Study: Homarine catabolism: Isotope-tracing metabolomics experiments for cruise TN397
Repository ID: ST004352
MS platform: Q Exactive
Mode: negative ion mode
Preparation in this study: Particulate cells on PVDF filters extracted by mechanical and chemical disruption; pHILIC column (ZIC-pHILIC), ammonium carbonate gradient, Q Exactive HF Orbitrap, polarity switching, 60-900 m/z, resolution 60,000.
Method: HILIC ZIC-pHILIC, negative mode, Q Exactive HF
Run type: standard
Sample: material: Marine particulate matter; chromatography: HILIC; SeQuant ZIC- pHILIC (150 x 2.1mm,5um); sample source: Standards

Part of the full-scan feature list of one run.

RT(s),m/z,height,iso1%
635,78.918,4.7e4,-
635,194.939,3.7e4,-
636,302.911,7.8e4,-
636,128.009,3.9e4,-
637,122.035,3.2e5,-
637,121.051,2.9e5,-
637,88.039,2.5e5,-
637,90.009,2.4e5,-
637,116.024,1.3e5,-
637,162.078,7.6e4,-
637,174.078,6.1e4,-
637,158.046,6.0e4,-
637,174.067,5.6e4,-
637,84.027,5.5e4,-
637,184.062,5.4e4,-
637,140.459,5.3e4,-
637,158.072,4.2e4,-
637,188.057,4.1e4,-
637,126.030,3.9e4,-
638,80.011,5.9e4,-
638,157.011,5.2e4,-
638,166.062,4.9e4,-
639,79.956,4.4e5,-
639,280.929,3.7e5,-
639,194.906,1.8e5,-
639,210.932,4.9e4,-
639,156.943,4.0e4,-
639,123.996,3.8e4,-
640,138.952,3.9e5,-
640,140.958,3.2e5,-
640,173.928,7.5e4,-
640,151.062,6.2e4,-
640,106.980,5.7e4,-
641,149.027,3.1e5,-
641,282.925,1.0e5,-
642,107.037,5.7e4,-
642,337.906,4.8e4,-
643,96.969,3.8e5,-
643,91.021,2.5e5,-
643,77.006,8.2e4,-
